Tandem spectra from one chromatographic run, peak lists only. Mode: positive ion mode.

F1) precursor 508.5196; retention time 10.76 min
226.9343 35
270.3112 42
306.9000 47
362.9275 38
363.1714 32
414.7751 34
417.7310 31
437.2426 44
441.3009 100
442.3019 95

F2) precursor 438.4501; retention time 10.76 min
111.0390 70
214.2512 61
218.1118 58
219.1505 60
235.9013 64
283.0807 61
315.1573 81
363.9899 64
412.3549 68
438.4536 100

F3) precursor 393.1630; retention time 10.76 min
115.0699 61
149.0259 55
226.9539 51
276.1159 65
327.0114 46
333.2452 45
372.2450 49
390.2625 100
391.1492 62
391.1978 50

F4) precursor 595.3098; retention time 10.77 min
184.8844 26
282.3111 26
284.2907 28
456.8504 30
525.2872 83
526.2905 65
526.8444 29
562.3640 32
592.3795 26
593.4475 100

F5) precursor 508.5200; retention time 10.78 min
125.1086 12
226.9544 22
256.3005 17
306.8976 15
378.6619 11
437.2351 13
441.2992 100
442.3062 19
505.2869 13
506.3358 15

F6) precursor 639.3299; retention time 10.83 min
223.1516 49
226.9491 69
255.2328 50
282.3175 54
283.2579 75
309.8773 67
431.9177 100
456.8316 48
568.8619 47
637.4635 51

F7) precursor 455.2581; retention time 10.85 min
175.0154 60
193.9330 52
235.1222 45
318.1432 37
320.8637 53
353.2937 39
391.2730 38
453.2111 91
453.2645 45
453.2932 100

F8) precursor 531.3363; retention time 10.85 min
158.9648 58
192.0695 33
274.8010 25
363.1773 28
370.0132 26
466.2502 31
485.7971 27
529.3152 100
529.3925 45
529.8162 69

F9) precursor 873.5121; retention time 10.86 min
226.9524 100
265.9591 16
362.9264 29
430.9131 30
438.5040 16
441.2976 67
443.2974 16
455.3109 59
456.3184 23
498.9055 19

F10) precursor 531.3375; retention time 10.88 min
91.0544 28
223.9313 28
226.9518 100
240.8913 30
275.2019 33
279.1909 45
362.9326 54
514.1406 31
529.3198 46
529.8074 32

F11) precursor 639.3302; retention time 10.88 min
149.0891 68
158.9624 100
200.9490 91
270.8369 77
272.1946 72
283.2625 85
569.3100 73
636.3583 84
637.3906 91
637.4808 79

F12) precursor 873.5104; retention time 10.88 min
158.9666 19
226.9525 64
362.9291 18
438.4984 19
439.5016 21
441.2991 58
442.3033 22
455.3120 100
456.3160 44
457.3181 20

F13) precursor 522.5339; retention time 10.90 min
184.8868 27
270.3116 36
320.8683 18
388.8517 34
441.2955 41
451.2842 19
455.3135 100
519.2606 25
520.5322 22
520.5790 67

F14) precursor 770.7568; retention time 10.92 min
158.9649 39
226.9521 91
227.9515 14
265.9646 22
362.9312 53
430.9146 100
498.9001 72
566.8875 71
634.8729 56
702.8679 13

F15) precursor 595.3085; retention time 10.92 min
226.9520 78
362.9260 100
430.9102 32
456.8392 58
485.8939 32
492.5427 35
525.2928 35
547.2604 37
555.0208 34
593.4316 61

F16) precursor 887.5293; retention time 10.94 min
158.9598 13
226.9518 38
335.1332 8
362.9243 18
455.3111 100
456.3138 32
457.3179 14
498.9079 10
546.2227 9
816.5231 11

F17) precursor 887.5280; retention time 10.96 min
200.9488 11
226.9563 11
265.9596 12
375.0295 9
420.9009 8
430.9151 9
455.3130 100
456.3158 31
457.3179 15
815.6026 9

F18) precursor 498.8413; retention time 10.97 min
129.9874 12
158.9631 13
226.9508 100
294.9647 10
320.8736 9
362.9259 15
455.3108 60
456.3168 19
495.5679 12
496.5591 14

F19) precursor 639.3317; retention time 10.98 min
221.1251 56
274.1113 53
283.2617 100
364.9498 52
455.2986 52
517.3841 60
569.3163 97
570.3100 90
637.4334 62
637.5098 52

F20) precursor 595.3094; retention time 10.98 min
158.9632 50
184.8877 37
226.9510 52
294.9478 35
320.8626 43
362.9200 42
388.8431 38
458.8318 37
525.2845 100
593.3483 44

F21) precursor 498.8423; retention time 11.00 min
158.9646 17
226.9505 100
227.9573 10
294.9383 22
320.8628 9
362.9298 18
455.3128 57
456.3089 14
457.3169 8
495.5640 9

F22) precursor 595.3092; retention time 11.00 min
173.0881 64
252.8783 89
304.9778 69
322.8600 62
325.1814 62
362.9324 93
375.2258 64
442.3283 69
525.2889 95
593.3812 100

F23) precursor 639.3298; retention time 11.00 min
159.9648 45
228.9951 46
255.2325 43
265.9633 57
320.8999 58
438.5126 42
451.0390 42
457.0054 48
569.3106 100
636.4229 46

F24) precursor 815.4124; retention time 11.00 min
129.9898 38
158.9605 39
200.9571 29
214.0042 28
226.9511 100
227.9573 46
406.8561 29
455.2627 28
522.8265 30
552.8558 31

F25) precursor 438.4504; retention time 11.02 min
218.7552 64
242.2887 61
309.9887 51
315.1608 51
357.1413 69
378.3584 59
378.4203 65
392.3872 79
427.2731 55
434.2922 100

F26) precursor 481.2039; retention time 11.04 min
226.9499 23
257.1409 9
290.1877 9
314.0814 9
317.1078 12
322.2173 11
441.2976 100
442.3028 42
478.3249 19
479.2491 20

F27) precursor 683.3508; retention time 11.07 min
119.0902 44
150.1311 35
158.9624 87
226.9527 100
385.2466 38
439.2169 41
613.3304 44
681.3269 39
681.4000 41
681.4587 81

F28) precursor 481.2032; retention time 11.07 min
149.0239 17
158.9575 23
226.9630 20
283.3254 19
287.1470 16
343.8755 18
441.2969 100
462.5029 18
478.7921 18
479.3351 18

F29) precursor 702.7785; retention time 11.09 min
158.9644 42
226.9526 74
265.9628 19
271.0994 13
333.9471 12
362.9296 17
430.9114 100
431.9087 11
498.9009 25
566.8884 18

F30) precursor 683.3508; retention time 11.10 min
106.9484 58
145.9326 57
150.1311 56
179.1045 59
226.9546 100
265.9566 56
430.9169 64
495.2672 69
613.3400 78
639.3833 56

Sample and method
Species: Cyanobacteria
Mass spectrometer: maXis
Preparation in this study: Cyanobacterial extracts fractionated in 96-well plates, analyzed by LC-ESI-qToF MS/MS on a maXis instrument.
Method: LC-ESI-qToF MS/MS, maXis
Project: Cyanobacteria
MassIVE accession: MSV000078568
